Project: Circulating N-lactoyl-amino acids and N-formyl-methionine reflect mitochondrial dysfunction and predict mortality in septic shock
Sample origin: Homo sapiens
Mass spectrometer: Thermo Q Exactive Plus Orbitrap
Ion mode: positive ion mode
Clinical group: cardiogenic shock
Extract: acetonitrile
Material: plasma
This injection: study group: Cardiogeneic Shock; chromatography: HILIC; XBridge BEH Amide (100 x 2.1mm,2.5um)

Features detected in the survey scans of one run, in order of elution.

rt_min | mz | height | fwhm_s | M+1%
6.23 | 937.002 | 4.4e5 | 5 | -
6.23 | 563.431 | 3.9e5 | 7 | -
6.23 | 891.443 | 3.6e5 | 9 | 76
6.23 | 768.438 | 3.5e5 | 22 | -
6.23 | 868.957 | 3.0e5 | 8 | -
6.23 | 354.009 | 2.4e5 | 10 | -
6.23 | 606.955 | 2.3e5 | 30 | -
6.23 | 628.958 | 1.6e5 | 14 | -
6.23 | 108.249 | 1.4e5 | 11 | -
6.23 | 81.045 | 1.3e5 | 108 | -
6.23 | 73.238 | 1.1e5 | 6 | -
6.25 | 750.896 | 1.1e6 | 22 | -
6.25 | 586.890 | 1.0e6 | 20 | -
6.25 | 656.913 | 1.0e6 | 16 | -
6.25 | 861.920 | 9.0e5 | 20 | -
6.25 | 492.907 | 8.2e5 | 20 | -
6.25 | 574.910 | 8.0e5 | 18 | -
6.25 | 779.917 | 7.8e5 | 20 | -
6.25 | 520.919 | 7.4e5 | 22 | -
6.25 | 147.022 | 6.7e5 | 33 | -
6.25 | 728.914 | 5.4e5 | 23 | -
6.25 | 791.897 | 5.3e5 | 17 | -
6.25 | 604.433 | 5.1e5 | 11 | -
6.25 | 646.912 | 4.6e5 | 23 | -
6.25 | 624.929 | 3.8e5 | 17 | -
6.25 | 212.972 | 3.7e5 | 31 | -
6.25 | 684.925 | 3.7e5 | 18 | -
6.25 | 542.927 | 3.4e5 | 21 | -
6.25 | 780.418 | 3.1e5 | 14 | -
6.25 | 766.927 | 2.9e5 | 26 | -
6.25 | 774.856 | 2.6e5 | 17 | -
6.25 | 648.891 | 1.8e5 | 17 | -
6.27 | 438.916 | 9.5e5 | 22 | -
6.27 | 504.888 | 9.3e5 | 7 | -
6.27 | 130.958 | 9.0e5 | 35 | -
6.27 | 422.885 | 6.9e5 | 5 | -
6.27 | 356.913 | 6.2e5 | 5 | -
6.27 | 460.924 | 5.5e5 | 24 | -
6.27 | 400.903 | 5.0e5 | 6 | -
6.27 | 451.905 | 3.3e5 | 18 | -
6.27 | 482.906 | 3.0e5 | 23 | -
6.27 | 463.886 | 2.6e5 | 16 | -
6.27 | 281.106 | 2.1e5 | 5 | -
6.27 | 378.921 | 2.1e5 | 18 | -
6.29 | 225.034 | 7.3e5 | 5 | -
6.29 | 140.068 | 7.2e5 | 6 | -
6.29 | 340.882 | 5.8e5 | 7 | -
6.29 | 318.900 | 4.9e5 | 7 | -
6.29 | 296.918 | 4.2e5 | 5 | -
6.29 | 285.055 | 3.7e5 | 5 | -
6.29 | 545.019 | 3.6e5 | 5 | -
6.29 | 78.956 | 1.9e5 | 19 | -
6.29 | 402.882 | 1.7e5 | 3 | -
6.31 | 463.016 | 8.1e5 | 5 | -
6.31 | 244.079 | 7.4e5 | 6 | -
6.31 | 464.995 | 6.8e5 | 6 | 21
6.31 | 443.013 | 5.2e5 | 5 | -
6.31 | 146.117 | 3.6e5 | 14 | -
6.31 | 441.034 | 3.5e5 | 5 | -
6.31 | 151.048 | 2.3e5 | 7 | -
6.31 | 568.980 | 2.1e5 | 4 | -
6.31 | 570.959 | 2.0e5 | 4 | -
6.31 | 173.128 | 1.7e5 | 8 | -
6.31 | 526.969 | 1.3e5 | 6 | -
6.31 | 370.999 | 1.2e5 | 6 | -
6.31 | 676.923 | 1.0e5 | 5 | -
6.31 | 504.010 | 8.9e4 | 5 | -
6.31 | 200.176 | 7.5e4 | 4 | -
6.31 | 197.053 | 6.4e4 | 6 | -
6.33 | 651.108 | 1.1e6 | 6 | 53
6.33 | 629.126 | 1.1e6 | 6 | 56
6.33 | 673.090 | 9.4e5 | 6 | 46
6.33 | 695.072 | 6.3e5 | 6 | 57
6.33 | 198.085 | 5.9e5 | 7 | -
6.33 | 717.054 | 5.1e5 | 5 | 60
6.33 | 155.043 | 3.9e5 | 6 | -
6.33 | 222.079 | 3.3e5 | 5 | -
6.33 | 739.036 | 3.2e5 | 6 | 53
6.33 | 539.094 | 3.0e5 | 5 | -
6.33 | 375.005 | 2.4e5 | 6 | -
6.33 | 561.076 | 2.0e5 | 5 | -
6.33 | 209.073 | 1.8e5 | 7 | -
6.33 | 396.987 | 1.3e5 | 7 | -
6.33 | 152.032 | 1.1e5 | 6 | -
6.33 | 261.108 | 1.1e5 | 6 | -
6.33 | 170.084 | 1.0e5 | 6 | -
6.33 | 78.765 | 9.5e4 | 5 | -
6.33 | 367.991 | 9.3e4 | 6 | -
6.33 | 212.100 | 8.9e4 | 6 | -
6.33 | 247.004 | 8.7e4 | 5 | -
6.33 | 96.068 | 8.1e4 | 12 | -
6.33 | 261.076 | 7.4e4 | 8 | -
6.33 | 781.027 | 7.3e4 | 5 | -
6.33 | 124.024 | 7.1e4 | 7 | -
6.33 | 324.149 | 6.5e4 | 8 | -
6.33 | 268.101 | 6.4e4 | 5 | -
6.33 | 372.995 | 6.2e4 | 6 | -
6.35 | 381.079 | 9.6e5 | 7 | -
6.35 | 159.113 | 3.7e5 | 7 | -
6.35 | 165.051 | 3.2e5 | 11 | -
6.35 | 353.023 | 2.9e5 | 7 | 25
6.35 | 176.103 | 2.8e5 | 7 | -
6.35 | 217.155 | 2.4e5 | 7 | -
6.35 | 288.119 | 2.0e5 | 7 | -
6.35 | 263.087 | 1.8e5 | 6 | -
6.35 | 285.069 | 1.5e5 | 6 | -
6.35 | 262.081 | 1.2e5 | 6 | -
6.35 | 227.064 | 1.1e5 | 6 | -
6.35 | 299.135 | 8.3e4 | 6 | -
6.35 | 156.070 | 7.9e4 | 8 | -
6.35 | 331.110 | 7.3e4 | 5 | -
6.35 | 143.154 | 7.2e4 | 11 | -
6.35 | 263.055 | 7.1e4 | 6 | -
6.35 | 288.087 | 6.6e4 | 11 | -
6.35 | 271.090 | 6.3e4 | 5 | -
6.35 | 239.136 | 5.9e4 | 7 | -
6.37 | 129.066 | 7.7e5 | 16 | -
6.37 | 376.142 | 5.7e5 | 10 | -
6.37 | 187.071 | 3.8e5 | 7 | -
6.37 | 229.154 | 2.0e5 | 23 | -
6.37 | 171.090 | 1.5e5 | 12 | -
6.37 | 185.032 | 1.5e5 | 8 | -
6.37 | 379.149 | 9.9e4 | 9 | -
6.37 | 264.090 | 9.9e4 | 17 | -
6.37 | 187.144 | 8.5e4 | 6 | -
6.37 | 367.121 | 8.3e4 | 5 | -
6.37 | 227.139 | 7.7e4 | 7 | -
6.37 | 132.102 | 7.1e4 | 21 | -
6.37 | 289.071 | 6.7e4 | 7 | -
6.39 | 162.112 | 1.1e6 | 10 | 8
6.39 | 171.169 | 1.0e6 | 10 | 7
6.39 | 263.124 | 8.0e5 | 9 | 10
6.39 | 359.124 | 1.5e5 | 12 | -
6.39 | 95.060 | 1.3e5 | 13 | -
6.39 | 157.074 | 1.3e5 | 12 | -
6.41 | 194.033 | 2.5e5 | 9 | -
6.41 | 392.116 | 1.7e5 | 10 | -
6.41 | 190.118 | 9.0e4 | 9 | -
6.41 | 109.076 | 8.7e4 | 15 | -
6.41 | 180.897 | 8.4e4 | 5 | -
6.41 | 82.052 | 6.5e4 | 12 | -
6.41 | 306.166 | 6.3e4 | 11 | -
6.43 | 145.133 | 1.4e5 | 13 | -
6.43 | 257.062 | 1.2e5 | 10 | -
6.43 | 156.070 | 9.2e4 | 9 | -
6.43 | 246.079 | 8.4e4 | 12 | -
6.43 | 76.076 | 8.0e4 | 22 | -
6.43 | 304.150 | 7.8e4 | 9 | -
6.43 | 229.130 | 7.7e4 | 13 | -
6.43 | 156.071 | 7.6e4 | 6 | -
6.43 | 356.913 | 6.1e4 | 6 | -
6.45 | 124.087 | 7.2e5 | 16 | -
6.45 | 191.066 | 3.2e5 | 11 | -
6.45 | 257.074 | 3.0e5 | 12 | 9
6.45 | 111.055 | 2.6e5 | 33 | -
6.45 | 349.110 | 1.9e5 | 5 | 14
6.45 | 340.882 | 1.5e5 | 7 | -
6.45 | 232.129 | 1.3e5 | 5 | -
6.45 | 279.056 | 1.3e5 | 7 | -
6.45 | 250.892 | 1.2e5 | 7 | -
6.45 | 430.161 | 8.7e4 | 12 | -
6.45 | 184.920 | 8.3e4 | 11 | -
6.45 | 301.038 | 8.3e4 | 5 | -
6.45 | 399.127 | 7.6e4 | 6 | -
6.45 | 365.085 | 7.5e4 | 5 | -
6.45 | 141.066 | 7.2e4 | 21 | -
6.45 | 213.048 | 6.5e4 | 12 | -
6.45 | 245.113 | 6.4e4 | 6 | -
6.45 | 375.098 | 6.0e4 | 7 | -
6.47 | 122.081 | 4.7e5 | 13 | -
6.47 | 360.149 | 1.7e5 | 17 | -
6.47 | 144.102 | 1.5e5 | 22 | -
6.47 | 288.004 | 7.7e4 | 9 | -
6.47 | 259.140 | 5.9e4 | 9 | -
6.49 | 132.077 | 5.1e5 | 11 | 6
6.49 | 246.923 | 3.0e5 | 4 | -
6.49 | 204.913 | 2.9e5 | 4 | -
6.49 | 145.097 | 2.8e5 | 6 | -
6.49 | 368.002 | 8.6e4 | 7 | -
6.49 | 216.134 | 5.9e4 | 5 | -
6.51 | 365.203 | 6.4e5 | 7 | 18
6.51 | 176.066 | 4.5e5 | 11 | -
6.51 | 102.055 | 4.1e5 | 5 | -
6.51 | 346.020 | 3.6e5 | 8 | -
6.51 | 371.223 | 3.1e5 | 6 | -
6.51 | 86.060 | 2.0e5 | 18 | -
6.51 | 337.153 | 1.4e5 | 13 | -
6.51 | 108.056 | 1.1e5 | 21 | -
6.51 | 497.094 | 1.1e5 | 6 | -
6.51 | 166.916 | 7.0e4 | 8 | -
6.53 | 298.052 | 6.3e5 | 11 | 10
6.53 | 364.171 | 6.0e5 | 6 | -
6.53 | 183.965 | 5.3e5 | 7 | -
6.53 | 147.113 | 5.2e5 | 24 | -
6.53 | 205.082 | 4.3e5 | 8 | 9
6.53 | 205.118 | 4.2e5 | 25 | 9
6.53 | 171.076 | 3.8e5 | 24 | 10
6.53 | 240.906 | 3.3e5 | 6 | -
6.53 | 157.061 | 2.9e5 | 18 | 10
6.53 | 435.016 | 2.7e5 | 8 | 26
6.53 | 264.884 | 2.7e5 | 8 | -
6.53 | 204.123 | 2.7e5 | 25 | -
6.53 | 135.096 | 2.4e5 | 19 | -
6.53 | 286.103 | 1.9e5 | 7 | -
6.53 | 622.735 | 1.8e5 | 6 | -
6.53 | 203.103 | 1.7e5 | 8 | -
6.53 | 413.034 | 1.7e5 | 8 | -
6.53 | 456.998 | 1.7e5 | 8 | -
6.53 | 235.080 | 1.5e5 | 10 | -
6.53 | 133.061 | 1.5e5 | 23 | -
6.53 | 109.060 | 1.4e5 | 22 | -
6.53 | 371.186 | 1.4e5 | 11 | -
6.53 | 320.034 | 1.3e5 | 10 | -
6.53 | 384.832 | 1.3e5 | 7 | -
6.53 | 497.830 | 1.2e5 | 6 | -
6.53 | 235.083 | 1.1e5 | 10 | -
6.53 | 213.087 | 9.8e4 | 5 | -
6.53 | 298.101 | 9.0e4 | 6 | -
6.53 | 128.071 | 8.5e4 | 23 | -
6.53 | 153.158 | 8.4e4 | 22 | -
6.53 | 351.103 | 8.0e4 | 5 | -
6.53 | 122.071 | 7.7e4 | 22 | -
6.53 | 127.087 | 6.9e4 | 21 | -
6.55 | 137.983 | 7.2e5 | 6 | -
6.55 | 293.084 | 5.6e5 | 6 | -
6.55 | 263.087 | 4.3e5 | 7 | -
6.55 | 257.932 | 3.6e5 | 6 | -
6.55 | 238.092 | 3.4e5 | 8 | -
6.55 | 133.028 | 3.0e5 | 5 | -
6.55 | 307.113 | 2.9e5 | 6 | -
6.55 | 293.076 | 2.6e5 | 6 | -
6.55 | 158.912 | 2.5e5 | 8 | -
6.55 | 106.050 | 2.3e5 | 8 | -
6.55 | 144.934 | 2.0e5 | 8 | -
6.55 | 377.881 | 1.5e5 | 6 | -
6.55 | 274.092 | 1.5e5 | 6 | 25
6.55 | 309.129 | 1.4e5 | 8 | 30
6.55 | 161.064 | 1.3e5 | 6 | -
6.55 | 192.050 | 1.3e5 | 8 | -
6.55 | 292.102 | 1.2e5 | 6 | -
6.55 | 252.977 | 1.1e5 | 5 | -
6.55 | 617.780 | 1.0e5 | 6 | -
6.55 | 372.926 | 9.7e4 | 5 | -
6.55 | 492.875 | 9.2e4 | 5 | -
6.55 | 612.824 | 7.6e4 | 5 | -
6.55 | 235.950 | 7.1e4 | 6 | -
6.55 | 656.200 | 7.0e4 | 5 | -
6.57 | 382.837 | 9.5e5 | 8 | -
6.57 | 114.091 | 4.4e5 | 24 | -
6.57 | 278.862 | 3.4e5 | 8 | -
6.57 | 502.786 | 3.2e5 | 7 | -
6.57 | 104.071 | 2.4e5 | 21 | -
6.57 | 148.060 | 2.1e5 | 12 | -
6.57 | 398.811 | 1.9e5 | 7 | -
6.57 | 86.060 | 1.9e5 | 6 | -
6.57 | 375.187 | 1.6e5 | 11 | -
6.57 | 278.098 | 1.5e5 | 5 | 22
6.57 | 363.223 | 1.4e5 | 11 | 22
6.57 | 149.056 | 1.4e5 | 10 | -
6.57 | 260.074 | 1.4e5 | 7 | -
6.57 | 742.684 | 8.7e4 | 6 | -
6.57 | 182.115 | 8.1e4 | 6 | -
6.57 | 115.050 | 7.8e4 | 21 | -
6.57 | 292.114 | 6.2e4 | 7 | -
6.57 | 638.709 | 6.1e4 | 5 | -
6.57 | 115.087 | 5.9e4 | 22 | -
6.57 | 737.729 | 5.8e4 | 6 | -
6.59 | 88.076 | 6.6e5 | 27 | 6
6.59 | 84.044 | 6.6e5 | 23 | -
6.59 | 284.870 | 5.0e5 | 8 | -
6.59 | 404.818 | 2.2e5 | 8 | -
6.59 | 518.760 | 1.2e5 | 6 | -
6.59 | 214.032 | 7.8e4 | 8 | -
6.59 | 310.113 | 7.7e4 | 5 | -
6.59 | 128.107 | 5.9e4 | 21 | -
6.61 | 75.055 | 2.9e5 | 20 | -
6.61 | 306.852 | 2.1e5 | 5 | -
6.61 | 180.088 | 1.9e5 | 6 | -
6.61 | 231.097 | 1.8e5 | 7 | -
6.61 | 300.844 | 1.1e5 | 8 | -
6.61 | 336.140 | 1.1e5 | 5 | -
6.61 | 350.155 | 1.0e5 | 5 | -
6.61 | 90.055 | 8.9e4 | 21 | -
6.61 | 426.800 | 8.5e4 | 8 | -
6.61 | 247.129 | 7.9e4 | 5 | -
6.61 | 322.825 | 5.9e4 | 8 | -
6.63 | 128.953 | 1.1e6 | 5 | -
6.63 | 171.096 | 8.0e5 | 6 | -
6.63 | 407.213 | 7.4e5 | 6 | 16
6.63 | 191.102 | 6.9e5 | 17 | 8
6.63 | 204.110 | 3.8e5 | 6 | -
6.63 | 318.129 | 3.0e5 | 5 | -
6.63 | 365.174 | 2.7e5 | 6 | -
6.63 | 194.118 | 2.2e5 | 19 | -
6.63 | 100.112 | 2.1e5 | 25 | -
6.63 | 233.113 | 2.0e5 | 4 | -
6.63 | 93.065 | 1.7e5 | 61 | -
6.63 | 144.927 | 1.7e5 | 5 | -
6.63 | 332.145 | 1.5e5 | 11 | -
6.63 | 162.076 | 1.3e5 | 11 | -
6.63 | 171.090 | 1.2e5 | 5 | -
6.63 | 212.043 | 1.1e5 | 5 | -
6.63 | 302.135 | 9.9e4 | 6 | -
6.63 | 119.090 | 8.2e4 | 18 | -
6.63 | 338.165 | 7.0e4 | 19 | -
6.65 | 159.076 | 9.9e5 | 7 | -
6.65 | 143.081 | 6.3e5 | 7 | -
6.65 | 127.050 | 3.0e5 | 5 | -
6.65 | 88.039 | 2.5e5 | 12 | -
6.65 | 101.071 | 2.0e5 | 61 | -
6.65 | 174.087 | 9.1e4 | 4 | -
6.65 | 117.066 | 7.7e4 | 15 | -
6.67 | 349.017 | 6.7e5 | 19 | -
6.67 | 937.206 | 3.1e5 | 5 | -
6.67 | 78.768 | 2.8e5 | 15 | -
6.67 | 145.097 | 2.3e5 | 7 | -
6.67 | 351.013 | 2.2e5 | 20 | -
6.67 | 217.082 | 2.0e5 | 8 | -
6.67 | 158.092 | 1.6e5 | 10 | -
6.67 | 72.081 | 1.2e5 | 63 | -
6.67 | 99.092 | 1.1e5 | 10 | -
6.67 | 175.071 | 9.6e4 | 5 | -
6.69 | 645.118 | 1.1e6 | 13 | 19
6.69 | 351.149 | 1.1e6 | 7 | -
6.69 | 638.100 | 1.9e5 | 8 | -
6.69 | 236.089 | 1.9e5 | 9 | -
6.69 | 176.055 | 1.9e5 | 10 | -
6.69 | 70.065 | 1.7e5 | 12 | -
6.71 | 131.081 | 1.2e6 | 10 | -
6.71 | 114.055 | 1.1e6 | 8 | -
6.71 | 88.039 | 8.4e5 | 5 | -
6.71 | 86.060 | 7.8e5 | 7 | -
6.71 | 73.273 | 7.6e5 | 8 | -
6.71 | 991.120 | 7.5e5 | 6 | 34
6.71 | 166.026 | 7.0e5 | 6 | -
6.71 | 665.075 | 5.6e5 | 5 | -
6.71 | 146.044 | 4.7e5 | 7 | -
6.71 | 627.128 | 4.5e5 | 5 | -
6.71 | 429.012 | 3.6e5 | 10 | -
6.71 | 77.800 | 3.6e5 | 5 | -
6.71 | 339.035 | 3.4e5 | 7 | -
6.71 | 73.399 | 2.8e5 | 5 | -
6.71 | 507.055 | 2.7e5 | 7 | -
6.71 | 676.047 | 2.4e5 | 9 | -
6.71 | 134.045 | 2.4e5 | 18 | -
6.71 | 293.460 | 2.1e5 | 6 | -
6.71 | 73.524 | 2.0e5 | 7 | -
6.71 | 101.047 | 1.8e5 | 7 | -
6.71 | 85.076 | 1.7e5 | 15 | -
6.71 | 111.092 | 7.2e4 | 13 | -
6.73 | 371.075 | 8.1e5 | 8 | -
6.73 | 287.054 | 7.2e5 | 8 | -
6.73 | 331.547 | 5.8e5 | 5 | -
6.73 | 83.060 | 5.1e5 | 10 | -
6.73 | 74.060 | 3.2e5 | 10 | -
6.73 | 328.081 | 3.1e5 | 8 | -
6.73 | 390.082 | 2.2e5 | 6 | -
6.73 | 125.986 | 1.4e5 | 6 | -
6.75 | 349.054 | 5.6e5 | 7 | -
6.75 | 293.056 | 4.1e5 | 10 | -
6.75 | 661.584 | 3.0e5 | 5 | -
6.75 | 82.759 | 2.5e5 | 8 | -
6.75 | 140.001 | 1.9e5 | 5 | -
6.77 | 307.113 | 6.1e5 | 8 | -
6.77 | 315.263 | 1.5e5 | 11 | -
6.79 | 203.139 | 9.1e5 | 14 | 8
6.79 | 683.064 | 3.3e5 | 9 | -
6.79 | 369.000 | 2.5e5 | 12 | -
6.79 | 95.060 | 1.4e5 | 8 | -
6.79 | 229.154 | 1.0e5 | 22 | -
6.81 | 318.088 | 3.9e5 | 16 | -
6.81 | 393.057 | 3.1e5 | 7 | -
6.81 | 75.947 | 2.2e5 | 4 | -
6.81 | 975.155 | 1.4e5 | 6 | -
6.81 | 132.102 | 1.0e5 | 40 | -
6.81 | 344.014 | 1.0e5 | 10 | -
6.81 | 192.032 | 9.6e4 | 14 | -
6.81 | 782.568 | 9.1e4 | 12 | -
6.81 | 85.040 | 8.6e4 | 458 | -
6.81 | 279.159 | 8.4e4 | 8 | -
6.81 | 350.018 | 8.1e4 | 6 | -
6.81 | 153.066 | 6.9e4 | 105 | -
6.83 | 667.099 | 2.3e5 | 8 | 25
6.83 | 266.159 | 1.4e5 | 6 | -
6.83 | 314.892 | 1.3e5 | 6 | -
6.83 | 124.037 | 1.3e5 | 18 | -
6.83 | 315.017 | 1.2e5 | 9 | -
6.83 | 523.072 | 1.1e5 | 8 | -
6.83 | 264.119 | 1.0e5 | 16 | -
6.83 | 372.100 | 1.0e5 | 5 | -
6.83 | 175.071 | 6.4e4 | 10 | -
6.85 | 407.213 | 4.1e5 | 7 | 14
6.85 | 375.008 | 4.0e5 | 14 | -
6.85 | 268.102 | 1.9e5 | 8 | -
6.85 | 363.223 | 1.9e5 | 6 | -
6.85 | 346.020 | 1.6e5 | 17 | -
6.85 | 315.115 | 1.1e5 | 5 | -
6.85 | 309.093 | 1.0e5 | 6 | -
6.85 | 192.050 | 9.2e4 | 9 | -
6.85 | 149.056 | 7.6e4 | 7 | -
